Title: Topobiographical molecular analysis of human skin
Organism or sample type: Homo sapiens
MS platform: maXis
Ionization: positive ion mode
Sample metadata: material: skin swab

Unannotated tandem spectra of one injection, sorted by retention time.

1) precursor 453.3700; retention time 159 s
157.0208 <81>
183.1586 <88>
210.1497 <81>
216.0682 <75>
267.1494 <100>
283.1435 <75>
325.0197 <75>
339.1853 <88>
354.2254 <78>
413.2594 <81>

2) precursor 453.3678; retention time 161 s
120.0815 <52>
138.0986 <54>
182.1519 <61>
209.1618 <61>
226.1873 <48>
343.1122 <54>
347.1551 <93>
398.9763 <50>
435.3334 <100>
436.3284 <56>

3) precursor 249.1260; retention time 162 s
105.0725 <53>
115.0538 <70>
141.0710 <72>
159.0794 <74>
187.0771 <100>
189.0985 <55>
204.0763 <81>
231.1002 <89>
247.0689 <55>
247.0944 <81>

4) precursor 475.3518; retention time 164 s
197.0906 <70>
222.1806 <73>
260.0846 <64>
278.1409 <64>
297.1378 <97>
322.1585 <88>
361.1702 <73>
387.1908 <70>
457.3123 <67>
473.4345 <100>

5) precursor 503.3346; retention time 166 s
133.0867 <100>
177.1133 <68>
211.1694 <24>
221.1408 <23>
265.1673 <23>
309.1868 <29>
345.1301 <18>
415.2614 <19>
459.2878 <32>
501.2982 <16>

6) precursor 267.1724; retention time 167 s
95.0828 <65>
109.0973 <33>
111.0427 <32>
123.1170 <30>
131.0829 <32>
190.0609 <77>
195.0833 <33>
249.1102 <71>
265.1076 <52>
265.1395 <100>

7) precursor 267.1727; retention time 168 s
98.1041 <24>
129.1055 <24>
131.0669 <24>
189.0969 <27>
189.1259 <37>
205.0844 <35>
249.1111 <77>
250.1489 <27>
265.0997 <29>
265.1416 <100>

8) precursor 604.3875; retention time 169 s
111.0469 <11>
262.1729 <11>
349.1867 <11>
350.1882 <11>
365.1220 <14>
549.9381 <11>
587.3271 <100>
588.3274 <39>
589.3356 <23>
591.3597 <13>

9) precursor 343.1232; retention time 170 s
105.0333 <24>
110.0352 <9>
137.0573 <12>
140.0473 <11>
155.0705 <10>
163.0746 <47>
181.0486 <100>
182.0519 <11>
199.0588 <12>
325.0897 <52>

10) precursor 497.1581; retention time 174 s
153.0562 <8>
167.0690 <6>
181.0503 <100>
182.0543 <10>
185.1131 <6>
199.0616 <14>
325.0921 <12>
337.1029 <11>
338.1060 <7>
343.1025 <21>

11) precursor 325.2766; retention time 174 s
107.0705 <19>
137.0594 <11>
163.1325 <23>
174.0957 <9>
223.0914 <10>
267.2664 <25>
268.2739 <13>
285.2779 <100>
286.2801 <22>
303.2867 <30>

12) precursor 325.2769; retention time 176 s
101.0950 <12>
107.0703 <31>
109.1029 <8>
137.0582 <15>
163.1326 <100>
164.1381 <14>
197.1186 <9>
285.2780 <44>
286.2798 <12>
303.2898 <11>

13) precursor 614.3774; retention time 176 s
131.0692 <78>
159.1054 <78>
177.0647 <91>
268.1590 <81>
303.0856 <100>
326.2001 <69>
411.4306 <69>
449.1500 <94>
486.1025 <75>
494.1439 <72>

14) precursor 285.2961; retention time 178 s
103.0753 <73>
115.0759 <51>
115.9562 <71>
121.1010 <100>
209.1145 <53>
210.1157 <59>
215.2052 <67>
247.2391 <76>
267.1926 <51>
283.1265 <51>

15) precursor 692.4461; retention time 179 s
113.0587 <23>
133.0808 <22>
137.0585 <37>
189.0875 <21>
211.0938 <21>
232.0706 <21>
352.1613 <21>
675.3773 <100>
676.3862 <46>
677.3854 <50>

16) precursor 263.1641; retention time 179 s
125.0952 <38>
171.1000 <28>
173.0575 <15>
189.1122 <37>
205.0846 <16>
209.1541 <25>
227.1263 <100>
227.1628 <23>
228.1311 <23>
245.1379 <61>

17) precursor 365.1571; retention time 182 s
106.0695 <34>
119.0120 <46>
162.0656 <47>
167.0639 <36>
192.0808 <42>
233.1715 <39>
236.1424 <100>
243.1044 <42>
325.0699 <46>
350.1584 <41>

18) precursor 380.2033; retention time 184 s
97.0319 <9>
98.0983 <9>
121.0661 <8>
122.0657 <8>
126.0604 <8>
147.0714 <9>
150.0640 <17>
189.1068 <17>
248.1396 <100>
249.1439 <24>

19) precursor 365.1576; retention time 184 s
137.0610 <49>
144.0945 <51>
183.0779 <49>
199.0998 <70>
205.1285 <49>
255.1641 <51>
268.0646 <49>
333.1417 <51>
362.1810 <100>
362.6940 <89>

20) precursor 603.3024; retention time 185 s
167.0682 <9>
209.0470 <16>
227.0581 <23>
228.0622 <9>
245.0713 <32>
263.0793 <28>
415.1645 <100>
416.1673 <26>
417.1642 <13>
433.1731 <10>

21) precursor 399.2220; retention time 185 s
99.0477 <8>
133.0840 <7>
211.0925 <100>
212.0974 <11>
217.0892 <11>
259.1172 <7>
337.1618 <8>
396.2046 <10>
397.2058 <8>
397.2340 <10>

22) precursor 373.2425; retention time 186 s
107.0876 <12>
109.1017 <19>
111.0804 <12>
135.1166 <43>
149.1310 <10>
175.1483 <26>
193.1588 <38>
194.1656 <12>
211.1689 <100>
212.1725 <16>

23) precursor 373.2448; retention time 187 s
109.1037 <22>
119.0820 <31>
123.0804 <15>
135.1164 <53>
151.1483 <11>
175.1480 <22>
181.0471 <11>
193.1594 <50>
211.1690 <100>
212.1713 <29>

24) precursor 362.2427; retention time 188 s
105.0318 <34>
133.0838 <79>
155.0971 <36>
163.0760 <100>
177.1129 <65>
199.1243 <34>
221.1404 <26>
222.1444 <20>
265.1660 <22>
343.1632 <21>

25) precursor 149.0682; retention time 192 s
105.0336 <100>
106.0039 <14>
106.0355 <14>
130.9645 <14>
131.9698 <16>
132.0028 <12>
147.0809 <14>

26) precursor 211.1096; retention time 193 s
105.0332 <63>
106.0383 <10>
109.0654 <3>
123.0463 <3>
149.0593 <100>
150.0626 <17>
151.0670 <4>
160.9916 <4>
167.0231 <3>
191.0747 <3>

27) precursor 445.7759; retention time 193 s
233.0781 <100>
234.0797 <21>
426.2427 <12>
434.7634 <10>
435.2650 <7>
437.2348 <24>
437.7403 <14>
438.2420 <7>
443.2664 <8>
443.7662 <9>

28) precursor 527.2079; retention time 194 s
120.0836 <10>
153.0562 <9>
154.0608 <13>
181.0488 <100>
182.0527 <15>
185.0815 <17>
199.0594 <18>
343.1024 <15>
366.1347 <10>
525.3799 <12>

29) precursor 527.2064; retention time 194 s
140.0477 <8>
153.0570 <16>
181.0491 <100>
182.0527 <12>
185.0808 <23>
199.0600 <14>
288.1803 <8>
325.0904 <15>
343.1022 <35>
344.1072 <18>

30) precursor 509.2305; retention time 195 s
105.0359 <9>
125.0584 <14>
153.0513 <12>
161.0573 <11>
181.0491 <100>
182.0514 <11>
199.0594 <26>
343.1012 <40>
431.1595 <9>
506.3318 <9>

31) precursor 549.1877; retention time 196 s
173.0898 <10>
181.0444 <14>
233.0776 <15>
279.0468 <10>
290.0939 <10>
337.1048 <100>
338.1086 <19>
505.1157 <11>
546.7816 <11>
547.2462 <11>

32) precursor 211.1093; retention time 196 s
99.0417 <3>
105.0337 <54>
105.0644 <3>
106.0379 <6>
122.1052 <3>
149.0594 <100>
150.0616 <16>
163.1100 <3>
173.1212 <3>
193.1597 <4>

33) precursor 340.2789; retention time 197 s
100.1119 <53>
117.1389 <33>
163.0742 <67>
181.0497 <29>
182.1538 <44>
198.1442 <26>
276.7247 <53>
277.2374 <30>
309.2151 <28>
338.1082 <100>

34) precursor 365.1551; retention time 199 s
99.0417 <47>
139.0780 <45>
167.0695 <47>
192.1386 <47>
205.0914 <47>
294.2330 <47>
299.7354 <100>
307.1432 <45>
331.2283 <45>
363.1787 <68>

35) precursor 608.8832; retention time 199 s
133.0846 <26>
177.1143 <19>
217.1032 <24>
243.1193 <19>
597.8600 <25>
598.3561 <51>
600.3381 <49>
600.8356 <44>
606.3693 <100>
606.8706 <46>

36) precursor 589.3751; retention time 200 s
121.0399 <38>
133.0615 <38>
133.0853 <100>
175.0966 <43>
235.1338 <39>
283.1745 <39>
365.1302 <39>
579.8278 <44>
586.8119 <61>
587.3369 <90>

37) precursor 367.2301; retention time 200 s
109.0634 <9>
183.1021 <9>
232.0436 <15>
251.1233 <30>
282.2076 <9>
309.1656 <22>
349.1610 <11>
350.2292 <11>
365.1360 <100>
365.1906 <20>

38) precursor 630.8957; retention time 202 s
133.0870 <30>
393.2092 <27>
619.8711 <89>
620.3790 <35>
620.8762 <62>
622.3531 <71>
622.8447 <36>
628.3878 <100>
628.8865 <73>
629.3902 <29>

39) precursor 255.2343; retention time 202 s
112.1137 <58>
123.1152 <87>
139.1129 <72>
143.1081 <62>
158.0638 <62>
217.1435 <92>
219.0996 <75>
230.0444 <75>
235.0606 <60>
239.1260 <100>

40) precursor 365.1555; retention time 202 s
107.0813 <68>
152.0188 <68>
204.0933 <74>
252.1254 <87>
267.1691 <63>
281.1332 <63>
292.1768 <61>
349.2039 <63>
363.1732 <100>
363.2156 <76>

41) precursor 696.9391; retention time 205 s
133.0842 <46>
219.1212 <34>
305.1579 <45>
351.1786 <31>
437.2371 <34>
481.2610 <35>
685.9204 <58>
694.4202 <100>
694.9174 <90>
695.4272 <54>

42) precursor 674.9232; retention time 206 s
137.0582 <38>
181.0490 <38>
313.0937 <64>
331.1499 <28>
343.1029 <28>
365.1375 <43>
666.3791 <43>
666.8688 <26>
672.4092 <100>
672.9078 <61>

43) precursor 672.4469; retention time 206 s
133.0877 <35>
151.0372 <51>
181.0497 <79>
313.0899 <100>
331.1568 <27>
343.1014 <34>
343.1504 <28>
663.8922 <42>
664.3981 <33>
666.3694 <38>

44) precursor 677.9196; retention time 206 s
133.0851 <22>
151.0391 <41>
313.0920 <47>
327.1567 <22>
337.1010 <53>
365.1353 <42>
674.8859 <100>
675.3856 <54>
675.8911 <22>
676.2677 <18>

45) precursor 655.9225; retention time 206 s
114.0928 <55>
271.0938 <87>
337.1051 <57>
343.1035 <60>
535.2900 <57>
644.3641 <72>
652.8652 <100>
653.2318 <62>
653.3693 <83>
654.2268 <83>

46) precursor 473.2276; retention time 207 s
107.0504 <44>
133.0852 <100>
177.1175 <44>
197.0627 <51>
200.1334 <45>
205.1227 <60>
223.1032 <45>
234.0770 <44>
283.0865 <47>
427.2507 <47>

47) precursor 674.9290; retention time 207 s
151.0388 <100>
181.0477 <64>
313.0917 <90>
365.1351 <80>
481.2676 <47>
663.8972 <68>
666.8710 <39>
672.4080 <99>
672.9070 <38>
673.4110 <68>

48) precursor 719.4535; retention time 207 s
133.0866 <72>
181.0495 <36>
365.1331 <49>
437.2339 <34>
673.2494 <61>
708.4244 <39>
716.4382 <78>
716.9320 <100>
716.9927 <34>
717.4456 <33>

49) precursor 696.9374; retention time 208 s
133.0870 <28>
349.1917 <24>
525.2865 <22>
685.9095 <20>
686.4082 <22>
688.3806 <31>
688.8831 <28>
694.4236 <100>
694.9274 <71>
695.4262 <66>

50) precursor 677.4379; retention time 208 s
133.0843 <36>
151.0376 <42>
181.0485 <36>
313.0935 <64>
365.1347 <100>
366.1370 <27>
387.1831 <25>
674.8878 <47>
675.3820 <32>
675.8788 <25>

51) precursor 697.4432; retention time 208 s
337.1087 <30>
517.2695 <30>
685.9101 <30>
686.4083 <70>
686.9130 <36>
688.8872 <40>
694.4260 <75>
694.9222 <100>
695.4259 <48>
695.9128 <30>

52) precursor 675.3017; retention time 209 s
133.0858 <25>
151.0381 <48>
181.0495 <100>
203.1061 <16>
219.1241 <16>
287.1481 <18>
313.0904 <36>
327.1980 <17>
331.1588 <22>
365.1350 <23>

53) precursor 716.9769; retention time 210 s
133.0859 <100>
155.0711 <43>
181.0471 <67>
343.1045 <75>
349.1794 <39>
354.1954 <37>
707.9120 <61>
708.9321 <60>
710.8975 <44>
714.4747 <41>

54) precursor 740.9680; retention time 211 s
261.1288 <21>
353.1897 <19>
437.2431 <24>
569.3068 <27>
729.9352 <43>
730.4397 <20>
738.4446 <100>
738.9495 <49>
739.2162 <37>
739.4380 <33>

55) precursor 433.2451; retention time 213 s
107.0491 <35>
131.0506 <42>
145.0638 <14>
189.1201 <16>
203.0737 <17>
287.1420 <15>
307.1667 <100>
308.1757 <24>
349.1789 <17>
361.1788 <46>

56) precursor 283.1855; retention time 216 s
107.0489 <100>
108.0531 <17>
137.1307 <10>
165.0697 <14>
177.1255 <11>
189.1262 <19>
225.0939 <10>
246.1214 <10>
248.2031 <10>
281.1504 <12>

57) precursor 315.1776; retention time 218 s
105.0329 <22>
107.0483 <100>
133.0633 <90>
149.0227 <13>
149.0596 <57>
150.0636 <20>
177.0905 <20>
191.1088 <23>
255.1037 <13>
313.1598 <15>

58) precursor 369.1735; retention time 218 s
127.0400 <54>
157.0905 <48>
193.0918 <44>
214.1145 <44>
221.1180 <44>
247.0611 <50>
255.1513 <44>
273.0942 <60>
366.1313 <46>
367.2060 <100>

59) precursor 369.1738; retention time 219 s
99.0774 <47>
139.1098 <43>
225.1055 <68>
236.0584 <42>
297.1389 <47>
305.0770 <43>
341.0836 <53>
349.1992 <49>
367.1695 <75>
367.2030 <100>

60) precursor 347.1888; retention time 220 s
101.0590 <8>
111.0455 <11>
129.0551 <48>
147.0509 <5>
147.0671 <12>
183.1034 <10>
201.1112 <100>
273.2093 <6>
311.2265 <7>
336.7437 <9>

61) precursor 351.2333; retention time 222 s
98.0648 <71>
107.0526 <74>
151.0927 <100>
207.1381 <90>
254.1744 <77>
281.1900 <71>
282.1910 <84>
307.0633 <81>
343.1736 <87>
349.1898 <94>

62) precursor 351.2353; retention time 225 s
189.1259 <16>
211.1328 <25>
262.1129 <16>
267.1182 <17>
315.1953 <19>
334.1912 <17>
334.2227 <16>
337.2146 <17>
349.1575 <46>
349.1971 <100>

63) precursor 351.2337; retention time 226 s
103.0757 <14>
117.0637 <14>
119.0901 <18>
135.1151 <15>
139.1134 <18>
227.0883 <15>
230.8941 <15>
287.2034 <23>
333.1977 <27>
349.1982 <100>

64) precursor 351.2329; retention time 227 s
125.0646 <25>
135.0804 <22>
195.0694 <24>
211.1373 <48>
213.1730 <26>
216.0535 <27>
265.1170 <22>
265.1559 <26>
317.2012 <31>
349.1985 <100>

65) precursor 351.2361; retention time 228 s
142.0256 <32>
153.0919 <31>
184.9928 <35>
189.0903 <32>
235.1658 <31>
278.1774 <32>
296.2245 <33>
335.2787 <33>
349.1646 <57>
349.1982 <100>

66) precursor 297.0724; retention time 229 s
135.1143 <16>
158.9746 <12>
160.9735 <18>
200.9851 <14>
210.1539 <15>
211.0735 <15>
253.0818 <21>
257.2477 <100>
258.2512 <21>
275.2581 <23>

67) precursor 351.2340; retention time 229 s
122.0657 <28>
122.0964 <29>
145.1033 <27>
167.0746 <25>
185.0929 <28>
226.1216 <37>
233.0683 <34>
287.0812 <28>
331.1560 <32>
349.2016 <100>

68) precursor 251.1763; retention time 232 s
105.0290 <81>
117.0895 <89>
127.9717 <85>
137.1308 <77>
139.1075 <81>
161.0574 <92>
182.1188 <89>
219.0682 <100>
234.1532 <77>
249.1563 <85>

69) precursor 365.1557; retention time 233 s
119.0511 <64>
121.0289 <56>
155.1034 <56>
179.0054 <62>
243.1053 <100>
268.0711 <56>
284.0274 <56>
313.2112 <59>
336.1166 <59>
348.2213 <64>

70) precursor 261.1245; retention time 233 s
105.0319 <100>
111.1161 <50>
123.0474 <50>
147.1197 <60>
149.0929 <52>
199.0438 <55>
201.0685 <62>
205.1628 <62>
217.0865 <67>
225.1609 <50>

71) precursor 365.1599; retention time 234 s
107.0855 <37>
109.0697 <42>
176.0635 <46>
203.1742 <39>
260.1554 <46>
283.1704 <41>
300.6830 <37>
318.2312 <47>
348.2139 <100>
363.1812 <63>

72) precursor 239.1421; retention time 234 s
91.0558 <5>
105.0338 <45>
106.0393 <9>
134.0956 <5>
142.0731 <5>
163.0743 <100>
164.0843 <12>
221.1122 <5>
226.1068 <5>
237.1411 <8>

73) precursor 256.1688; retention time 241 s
105.0328 <17>
106.0369 <3>
117.0863 <2>
163.0752 <100>
164.0782 <13>
219.2086 <2>

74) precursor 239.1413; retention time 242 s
105.0337 <52>
106.0380 <3>
163.0749 <100>
164.0782 <19>
219.1505 <6>
237.1173 <3>

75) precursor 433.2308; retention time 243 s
99.0451 <48>
111.0453 <75>
155.0729 <64>
201.1139 <43>
217.1071 <83>
245.1369 <53>
329.1609 <78>
383.2096 <47>
389.1800 <81>
401.2174 <100>

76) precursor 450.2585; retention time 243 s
111.0457 <22>
127.0739 <5>
137.0547 <5>
155.0700 <23>
389.1791 <9>
413.2610 <6>
433.2086 <100>
434.2086 <32>
435.2166 <7>
447.2947 <6>

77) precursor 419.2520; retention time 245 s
129.0513 <9>
171.1007 <8>
201.1137 <10>
213.1115 <59>
227.1274 <56>
231.1213 <36>
245.1386 <47>
383.2056 <35>
401.2176 <100>
402.2184 <15>

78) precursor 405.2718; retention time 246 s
125.0950 <16>
126.0984 <14>
143.1057 <19>
217.1433 <92>
227.1283 <40>
245.1387 <97>
369.2263 <23>
370.2351 <15>
387.2388 <100>
388.2403 <23>

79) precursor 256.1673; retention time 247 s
97.0650 <7>
103.0748 <10>
105.0344 <24>
117.0921 <14>
139.1094 <7>
163.0752 <100>
164.0791 <14>
181.1586 <8>
187.1734 <10>
239.1369 <8>

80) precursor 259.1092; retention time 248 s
101.0563 <55>
103.0748 <58>
107.0834 <60>
124.0440 <55>
129.0559 <60>
135.1151 <55>
173.1514 <55>
215.2045 <63>
229.0701 <65>
257.2459 <100>

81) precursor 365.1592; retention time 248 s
121.1005 <66>
166.1278 <61>
187.1489 <68>
198.0800 <71>
218.0777 <61>
255.0848 <61>
265.1434 <68>
307.0493 <61>
363.1779 <95>
363.2148 <100>

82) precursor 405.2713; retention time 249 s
171.0993 <8>
189.1107 <15>
217.1431 <17>
227.1286 <12>
245.1388 <42>
313.1990 <7>
369.2246 <38>
387.2367 <100>
388.2417 <15>
389.2467 <7>

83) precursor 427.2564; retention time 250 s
143.1093 <45>
194.0959 <63>
209.1543 <45>
213.1207 <49>
217.1390 <49>
222.0976 <55>
369.1979 <49>
409.2547 <78>
425.2167 <100>
425.2512 <78>

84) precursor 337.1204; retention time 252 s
207.1723 <43>
223.0854 <45>
288.1299 <45>
299.2021 <70>
317.1396 <45>
318.1104 <45>
335.1258 <62>
335.1817 <43>
335.2162 <100>
335.2605 <57>

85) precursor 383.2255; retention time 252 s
91.0539 <48>
109.1028 <41>
133.8470 <43>
180.1067 <44>
189.0767 <46>
192.1372 <100>
283.1502 <44>
285.0804 <46>
330.2088 <43>
333.2287 <44>

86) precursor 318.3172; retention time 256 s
83.0354 <53>
123.1156 <53>
129.9675 <53>
137.0934 <58>
149.0590 <100>
255.2094 <71>
271.2148 <50>
279.2228 <50>
316.2399 <34>

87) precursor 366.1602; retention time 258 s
121.0814 <48>
193.1223 <48>
241.0946 <50>
243.0945 <100>
255.1704 <50>
277.2133 <52>
307.2303 <52>
329.1331 <60>
333.2005 <76>
349.2426 <57>

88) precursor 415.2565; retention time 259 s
97.1016 <22>
125.0948 <27>
132.0063 <35>
153.0919 <26>
163.0796 <23>
171.0977 <72>
189.1138 <34>
227.1268 <100>
395.2640 <28>
397.2181 <36>

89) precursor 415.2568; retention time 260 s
153.0894 <30>
167.0695 <30>
171.1035 <49>
189.1098 <43>
227.1270 <100>
379.2429 <29>
397.2175 <34>
398.2261 <36>
413.2007 <22>
413.2619 <31>

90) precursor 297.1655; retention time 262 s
107.0489 <100>
133.0650 <20>
134.0692 <8>
195.0694 <7>
255.1691 <7>
257.2465 <40>
258.2469 <14>
275.2575 <7>
276.0877 <12>
277.2182 <9>

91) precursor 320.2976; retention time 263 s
137.0624 <3>
145.0506 <4>
171.0998 <3>
230.1545 <4>
233.1168 <3>
235.1307 <3>
260.1135 <4>
277.1802 <3>
280.1339 <4>
318.3004 <100>

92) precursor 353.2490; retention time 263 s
123.0451 <8>
149.0575 <9>
151.0974 <9>
167.0644 <9>
193.1210 <8>
219.1395 <8>
245.0123 <8>
267.1604 <8>
309.2094 <9>
351.2141 <100>

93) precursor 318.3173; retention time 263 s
99.0437 <48>
105.0318 <45>
174.9940 <48>
187.0645 <52>
205.0430 <45>
260.0783 <48>
263.1992 <100>
289.1364 <48>
293.0985 <55>
316.2765 <48>

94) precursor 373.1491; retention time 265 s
97.1031 <57>
149.0599 <59>
163.0683 <100>
229.1463 <74>
268.0808 <63>
279.1830 <70>
315.0881 <61>
327.0510 <72>
344.0800 <78>
371.2345 <85>

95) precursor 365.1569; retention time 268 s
93.0357 <72>
105.0726 <83>
107.0875 <93>
151.0985 <90>
231.1268 <90>
291.2090 <72>
301.1518 <72>
305.1812 <83>
363.2173 <100>
363.2551 <83>

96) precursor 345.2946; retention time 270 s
105.0342 <13>
125.0980 <7>
163.0742 <29>
164.0772 <14>
175.1151 <6>
226.2161 <100>
227.2193 <30>
228.2300 <8>
295.2424 <7>
343.2215 <6>

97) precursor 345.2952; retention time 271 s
105.0341 <5>
163.0746 <39>
164.0768 <15>
165.0822 <4>
184.1340 <4>
226.2168 <100>
227.1793 <4>
227.2185 <16>
283.2473 <4>
299.2728 <5>

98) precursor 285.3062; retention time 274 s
89.0634 <4>
93.0663 <3>
95.0863 <4>
106.0876 <4>
117.0930 <7>
123.1222 <4>
169.0902 <4>
173.0981 <4>
240.2319 <100>
241.2349 <23>

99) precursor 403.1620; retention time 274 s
152.0482 <67>
179.0640 <95>
204.0903 <62>
299.0877 <67>
311.0684 <90>
312.9261 <69>
329.0607 <67>
357.0546 <82>
357.1010 <100>
388.1106 <87>

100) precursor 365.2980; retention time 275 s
109.0281 <14>
126.0528 <21>
158.9875 <16>
240.2346 <36>
251.1196 <16>
262.2117 <100>
263.2205 <22>
307.2716 <39>
308.2703 <28>
363.2109 <19>
